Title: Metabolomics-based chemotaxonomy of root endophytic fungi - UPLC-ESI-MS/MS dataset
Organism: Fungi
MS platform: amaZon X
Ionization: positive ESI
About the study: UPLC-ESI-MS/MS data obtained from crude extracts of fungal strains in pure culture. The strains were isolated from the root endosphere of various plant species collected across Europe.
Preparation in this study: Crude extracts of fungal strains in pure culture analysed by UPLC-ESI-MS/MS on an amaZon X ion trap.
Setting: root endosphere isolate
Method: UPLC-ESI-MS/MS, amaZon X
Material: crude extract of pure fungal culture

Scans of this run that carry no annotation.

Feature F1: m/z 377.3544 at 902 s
183.114 6
185.114 7
199.134 6
209.117 7
211.134 7
213.088 9
223.127 7
227.120 11
251.138 38
252.080 5
253.163 22
279.202 6
283.214 11
293.190 100
294.207 8
297.223 10
307.209 16
321.196 7

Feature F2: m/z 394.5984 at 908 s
134.077 100
135.053 10
148.163 1
252.143 6
268.132 1
281.142 1
282.151 6
293.147 2
308.296 2
309.248 1
322.205 32
323.231 47
324.117 4
324.266 3
336.325 2
337.344 3
338.220 1
375.240 1

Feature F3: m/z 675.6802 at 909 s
257.046 4
263.088 18
264.135 3
336.202 8
350.142 3
369.147 3
403.053 4
404.053 4
419.140 59
420.249 6
463.189 4
497.243 5
498.338 6
541.281 100
542.335 19
549.263 3
629.772 2
673.320 4

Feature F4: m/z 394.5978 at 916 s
119.121 2
134.120 100
135.077 16
170.127 2
250.147 1
252.081 3
282.178 6
293.177 2
295.129 2
309.235 1
311.201 3
322.246 37
323.226 47
324.216 10
336.217 7
337.312 5
375.243 2
377.239 4

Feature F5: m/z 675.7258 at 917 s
218.105 13
242.974 14
335.176 12
336.118 46
350.148 44
419.174 77
420.194 24
463.198 20
540.040 13
541.297 100
542.277 21
563.247 48
564.271 16
601.430 18
637.454 26
638.502 18
657.380 22
673.477 20

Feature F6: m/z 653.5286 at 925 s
271.068 8
313.164 27
314.154 5
317.152 100
318.169 18
329.168 22
371.193 52
372.226 8
373.120 20
373.331 5
374.105 7
375.210 6
615.456 9
616.379 14
634.324 6
635.437 6
636.380 5
651.479 11

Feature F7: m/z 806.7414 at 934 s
244.049 1
266.065 11
267.097 2
284.074 5
302.076 1
384.137 81
385.144 16
386.134 5
402.195 5
545.180 39
546.194 10
547.227 3
563.160 1
645.225 100
646.205 27
647.229 4

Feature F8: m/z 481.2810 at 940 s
272.302 22
283.051 59
296.253 39
298.136 27
311.080 18
311.855 29
312.210 24
341.185 20
355.202 100
356.154 22
371.142 18
394.296 18
409.245 29
454.305 19
461.353 35
462.231 22
464.236 26
465.273 47

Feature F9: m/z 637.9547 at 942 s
295.166 18
297.066 18
355.164 86
358.165 35
463.231 16
471.285 53
476.327 32
519.307 20
553.238 21
571.241 14
577.367 100
578.467 29
579.350 32
591.173 32
618.326 17
620.109 18
620.344 48
621.242 34

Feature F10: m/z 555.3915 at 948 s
237.165 2
270.269 2
284.245 2
299.261 2
311.320 2
371.141 3
404.133 3
420.139 2
461.330 20
462.361 6
493.159 3
511.287 2
519.368 100
520.383 30
521.364 6
536.455 5
537.107 2
553.346 2

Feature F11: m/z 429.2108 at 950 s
147.092 7
160.936 6
163.126 5
218.190 7
226.998 7
258.845 6
261.047 7
273.047 10
301.103 16
309.219 48
311.253 100
392.307 5
393.197 6
400.356 5
409.221 11
409.434 6
410.247 28
411.237 18

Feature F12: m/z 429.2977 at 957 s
215.961 8
226.877 13
258.740 6
261.102 7
273.165 9
309.284 54
310.229 16
311.293 100
312.247 7
369.895 6
383.214 5
393.353 7
394.309 12
400.284 11
409.295 7
410.261 19
411.301 10
412.326 14

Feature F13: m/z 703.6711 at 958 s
232.054 44
350.145 51
362.847 38
368.077 39
368.986 48
397.962 40
425.219 68
477.227 72
498.241 42
543.168 60
555.423 43
561.410 44
566.707 72
577.359 100
590.710 51
619.778 57
635.197 38
636.888 39

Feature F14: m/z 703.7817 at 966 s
210.178 4
263.053 16
351.268 4
391.180 6
419.127 78
420.106 13
421.160 4
435.348 3
551.343 3
563.326 6
566.731 4
569.330 100
570.326 31
571.405 3
635.269 4
665.553 3
699.430 9
700.178 4

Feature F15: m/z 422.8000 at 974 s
134.114 24
147.057 2
148.133 14
149.096 2
162.069 2
176.107 2
195.035 2
296.209 7
322.237 9
323.204 3
336.212 100
337.240 40
338.274 6
350.278 9
351.327 6
364.291 3
365.264 4
404.373 2

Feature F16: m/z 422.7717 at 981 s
134.066 12
135.128 1
148.147 8
149.088 2
162.097 3
195.102 1
296.217 3
308.193 2
322.243 10
323.181 4
336.233 100
337.231 33
338.252 4
350.274 11
351.252 7
364.245 2
365.286 2
407.332 2

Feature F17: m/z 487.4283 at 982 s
234.116 15
305.081 100
315.302 14
352.702 32
367.317 15
394.438 17
420.138 21
420.712 23
421.172 17
429.290 17
437.220 24
441.233 19
443.346 18
469.329 20
470.299 18
471.294 35
477.844 21
478.368 33

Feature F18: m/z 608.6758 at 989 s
268.980 27
297.272 45
379.241 27
436.522 26
439.737 37
448.054 30
538.771 37
540.014 88
540.722 46
541.926 44
547.454 83
549.268 34
561.187 51
589.375 60
590.341 62
590.606 100
591.430 39
591.596 63

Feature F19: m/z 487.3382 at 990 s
161.097 30
243.128 16
305.172 100
313.160 15
327.209 16
349.215 16
387.303 16
399.195 26
404.091 18
420.135 18
457.272 16
467.418 15
468.363 34
469.148 17
470.447 29
471.325 34
477.803 29
485.421 24

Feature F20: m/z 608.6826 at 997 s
268.956 33
325.779 18
355.002 56
370.241 18
404.179 21
421.084 17
467.224 16
496.239 16
540.003 58
540.586 15
541.897 21
551.237 20
561.789 21
571.377 21
573.366 20
590.127 21
590.524 100
591.576 58

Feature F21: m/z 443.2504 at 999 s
186.116 69
261.029 100
294.959 24
301.347 20
309.167 27
311.170 42
312.212 27
329.348 32
344.097 22
373.178 21
375.251 43
389.251 20
398.164 22
408.334 23
417.397 21
423.236 59
426.500 25
441.307 41

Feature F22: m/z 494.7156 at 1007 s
194.126 5
242.252 4
270.283 100
271.216 17
283.118 12
296.353 4
298.365 14
311.109 4
405.121 3
435.292 3
443.287 4
449.461 4
455.118 5
462.357 4
475.192 4
476.050 3
477.418 5
478.298 7

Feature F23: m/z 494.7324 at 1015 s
199.178 4
242.195 8
242.950 3
268.297 6
270.286 100
271.296 19
283.019 4
298.321 19
299.262 3
381.169 6
447.261 6
448.171 3
455.180 3
457.329 3
474.991 3
476.038 3
478.450 5
479.415 4

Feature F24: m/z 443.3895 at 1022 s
153.022 22
186.167 37
188.068 19
261.090 100
274.784 28
275.724 22
308.825 38
309.229 25
311.260 63
313.188 23
385.180 21
398.293 23
402.272 25
410.288 22
410.682 60
412.147 19
423.350 25
425.264 54

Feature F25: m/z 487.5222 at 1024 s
148.995 11
259.032 9
305.143 100
314.999 13
315.162 14
352.682 24
404.123 12
420.183 16
428.741 9
429.426 11
437.320 10
468.053 9
468.301 15
469.329 13
470.301 12
471.180 12
477.857 14
479.294 14

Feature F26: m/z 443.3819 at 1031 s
186.056 40
226.917 49
261.029 100
274.741 27
275.796 44
293.200 28
300.267 20
306.828 20
309.183 32
375.039 26
385.080 18
385.345 30
411.796 21
424.386 60
424.888 27
425.258 55
426.426 24
427.349 44

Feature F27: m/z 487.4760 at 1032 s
148.984 38
158.022 17
189.097 30
241.113 23
257.244 19
275.930 19
305.136 100
352.789 28
404.275 19
420.687 20
427.378 25
429.122 17
433.329 27
439.492 20
445.183 25
469.147 21
469.363 18
470.577 18

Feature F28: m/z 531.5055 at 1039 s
195.058 100
226.926 21
251.061 50
337.161 14
339.162 12
349.159 92
361.227 12
362.832 67
402.023 12
411.354 21
462.517 11
462.759 16
464.745 11
473.288 14
487.367 12
512.346 11
513.604 13
515.265 16

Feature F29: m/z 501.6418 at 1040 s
178.116 17
226.937 17
231.047 17
234.185 18
268.940 100
305.121 73
306.164 27
334.162 21
417.241 19
433.270 18
443.314 19
453.268 25
455.346 23
457.361 18
482.354 20
483.325 27
485.266 36
486.244 21

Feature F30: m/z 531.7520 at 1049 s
195.049 100
195.998 9
226.862 33
251.015 57
339.326 16
349.107 47
359.313 25
360.775 11
362.821 77
363.819 20
404.112 17
463.127 9
487.196 11
491.118 10
502.424 10
513.311 11
514.354 9
515.315 13

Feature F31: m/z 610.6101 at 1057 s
268.913 16
269.914 3
270.924 2
283.257 3
284.957 6
285.894 1
355.024 100
356.034 27
357.038 12
370.974 2
414.946 2
513.394 2
565.500 2
566.007 2
590.547 2
591.619 4
592.571 3
594.469 1

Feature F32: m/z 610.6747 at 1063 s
266.911 2
268.928 14
269.916 4
270.960 2
283.281 6
284.244 3
284.923 6
355.002 100
355.992 23
356.986 10
371.105 2
374.229 2
415.000 2
565.436 2
591.590 11
591.766 2
592.591 6
594.506 5

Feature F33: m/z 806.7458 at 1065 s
256.910 1
266.071 12
267.059 1
268.043 1
284.076 6
302.069 2
384.147 78
385.144 16
386.131 3
402.174 5
403.174 1
545.195 35
546.205 9
563.245 1
623.497 1
645.248 100
646.225 37
647.178 6

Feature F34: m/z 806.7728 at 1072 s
256.863 2
266.061 9
267.087 3
284.091 6
384.134 93
385.166 21
386.148 3
402.163 7
403.113 2
545.197 38
546.181 9
547.501 2
563.142 2
626.303 2
645.228 100
646.243 31
647.297 5
741.637 2

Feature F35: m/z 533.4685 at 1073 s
195.029 100
195.987 71
296.262 79
313.104 66
338.058 68
339.168 85
386.209 62
390.241 66
457.147 60
492.005 79
497.585 88
512.268 72
514.877 96
515.263 65
516.077 76
517.160 65
517.928 86
521.559 74

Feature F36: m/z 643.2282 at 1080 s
196.154 15
283.270 41
284.232 36
312.214 15
339.375 28
361.279 66
528.146 17
546.445 15
592.428 16
611.154 16
615.773 21
620.695 16
621.680 26
622.251 14
625.335 15
626.224 32
633.430 18
641.433 100

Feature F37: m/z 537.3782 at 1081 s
266.178 44
282.211 56
298.272 54
299.239 44
348.116 49
419.053 45
442.976 54
493.934 97
495.209 48
495.928 84
502.178 61
514.683 57
515.711 66
517.931 52
519.339 72
520.166 53
520.576 100
535.201 44

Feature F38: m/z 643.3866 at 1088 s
241.897 33
283.307 51
284.180 28
306.272 29
339.068 28
339.249 25
361.198 100
418.428 23
471.312 22
484.834 27
506.071 43
596.525 33
599.220 32
624.178 22
624.835 43
625.171 33
626.118 46
641.481 84

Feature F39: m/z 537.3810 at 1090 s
149.084 66
239.136 48
248.952 50
299.209 48
447.290 51
490.977 100
492.367 51
495.988 52
501.272 52
507.268 75
509.399 74
513.557 56
514.847 47
519.287 84
520.384 47
522.552 67
526.489 69
535.633 48

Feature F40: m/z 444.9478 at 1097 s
343.880 15
344.866 14
345.879 100
346.925 13
363.710 22
364.138 24
364.808 18
365.079 29
365.391 35
365.718 32
365.990 25
367.095 13
367.455 10
367.690 15
398.072 15
398.481 19
399.070 79
399.401 49

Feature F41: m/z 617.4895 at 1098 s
415.741 38
453.033 42
461.553 35
472.140 35
481.532 42
482.557 36
487.554 34
489.542 56
500.991 33
504.407 33
518.919 65
554.397 41
582.991 37
590.083 48
597.585 46
597.950 42
600.477 67
605.332 100

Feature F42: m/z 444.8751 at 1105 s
338.111 42
343.874 27
345.006 51
345.870 100
363.807 55
365.128 70
366.096 74
366.360 26
366.718 31
367.252 41
368.076 29
368.657 56
369.934 37
370.267 32
372.037 39
398.153 100
398.834 56
399.164 81

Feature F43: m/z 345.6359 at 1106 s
159.022 6
171.958 10
184.821 9
199.906 15
219.857 8
244.904 100
245.921 12
282.268 10
282.779 7
299.962 9
300.960 14
317.036 33
319.007 7
320.365 7
325.991 6
327.235 13
329.245 7
334.346 8

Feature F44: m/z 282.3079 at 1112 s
107.098 9
109.130 10
111.133 10
121.051 7
135.137 22
151.072 5
153.138 6
156.126 7
163.070 10
177.086 17
191.078 11
198.068 9
205.106 8
247.215 100
248.231 16
263.151 13
264.188 8
265.174 62

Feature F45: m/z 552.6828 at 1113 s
359.889 31
361.821 100
455.090 29
474.868 29
478.717 21
489.928 21
491.212 48
492.226 26
493.157 41
494.788 23
495.423 24
497.808 31
518.217 24
521.294 21
523.510 32
528.523 26
531.147 21
533.101 41

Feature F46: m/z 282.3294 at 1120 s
107.078 6
121.019 12
128.087 10
135.139 29
137.089 18
139.063 6
149.076 16
153.141 5
163.157 12
177.080 6
191.173 13
195.066 5
212.127 6
245.143 7
247.222 100
248.132 6
263.193 17
265.175 64

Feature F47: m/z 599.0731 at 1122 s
477.175 30
500.226 62
524.460 43
524.717 32
527.555 34
531.087 40
539.912 30
544.059 54
545.271 41
551.782 45
574.567 74
576.065 47
579.477 36
580.575 28
585.397 38
586.459 41
587.804 39
589.835 100

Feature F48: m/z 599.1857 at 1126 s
483.366 49
505.956 52
521.242 58
547.459 45
551.682 70
551.887 59
552.910 49
556.958 50
559.022 53
575.853 68
577.028 52
578.715 44
579.673 91
581.556 100
589.743 47
590.596 61
591.959 98
595.430 53

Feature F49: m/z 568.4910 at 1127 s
335.060 44
396.959 46
407.148 53
413.147 45
442.241 51
469.096 84
488.907 56
512.803 70
527.074 51
531.076 76
531.957 89
533.834 50
537.428 55
538.594 93
546.960 48
551.615 56
552.832 51
558.838 100

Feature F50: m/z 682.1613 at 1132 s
515.304 12
584.169 13
600.397 14
634.739 14
636.403 19
643.485 12
646.272 15
653.335 16
654.410 12
655.460 15
657.866 13
660.483 19
665.372 100
666.303 30
668.053 13
668.778 13
670.671 81
671.866 37

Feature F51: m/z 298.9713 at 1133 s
172.037 11
197.968 9
199.957 100
217.894 18
219.095 14
223.018 8
223.866 8
226.006 9
227.053 7
255.081 27
258.022 7
263.116 6
274.865 6
276.827 26
279.119 13
285.684 17
291.772 9
297.084 10

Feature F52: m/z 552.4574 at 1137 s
359.873 14
361.855 100
397.163 12
438.094 11
458.868 12
490.734 14
491.210 17
492.272 14
492.742 15
493.693 11
494.429 11
495.561 13
496.255 11
504.887 12
522.924 13
525.155 12
534.224 25
543.338 17

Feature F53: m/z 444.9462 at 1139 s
344.919 46
345.866 100
364.679 23
365.045 42
365.386 21
365.803 14
366.039 26
366.356 28
367.090 15
367.691 15
368.231 14
368.655 15
369.255 18
398.015 49
399.112 88
399.478 22
399.976 18
425.061 17

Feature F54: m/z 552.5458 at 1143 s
361.830 100
362.882 31
458.241 9
490.350 11
490.979 20
491.800 16
492.286 23
492.799 11
493.711 12
494.567 14
494.999 12
497.097 11
522.690 11
523.053 14
523.323 16
523.673 20
524.015 9
534.175 22

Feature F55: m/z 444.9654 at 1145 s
219.928 24
226.178 13
281.334 34
310.055 59
341.273 18
342.896 18
389.239 12
398.020 9
398.928 14
403.309 22
407.243 13
408.085 19
424.835 34
425.370 49
426.366 27
428.334 25
429.008 100
439.116 19

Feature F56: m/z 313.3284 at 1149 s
109.053 55
117.086 20
135.022 22
137.139 23
189.178 33
211.076 22
219.138 26
227.089 81
238.968 29
239.171 39
253.169 22
255.208 49
256.979 34
257.199 25
267.188 100
271.120 31
295.054 62
296.169 44

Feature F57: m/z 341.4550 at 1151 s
109.129 25
112.147 47
123.081 100
131.116 49
151.177 24
152.998 34
169.084 47
191.209 24
239.157 63
251.053 36
257.053 73
267.334 25
283.209 46
285.199 45
288.125 59
295.991 48
319.897 25
325.170 89

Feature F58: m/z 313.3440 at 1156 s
107.069 69
109.117 93
137.116 34
151.048 37
173.115 42
213.178 36
219.053 30
227.202 72
228.168 57
229.140 79
239.205 59
241.179 36
257.200 74
267.252 38
268.308 40
277.093 58
295.121 100
296.344 81

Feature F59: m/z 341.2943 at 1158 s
107.138 49
111.023 43
123.065 94
125.959 30
137.178 70
173.084 35
216.991 29
221.902 30
243.129 30
262.085 76
265.142 92
284.084 49
304.081 31
314.175 84
322.272 42
323.240 32
323.929 100
328.710 34
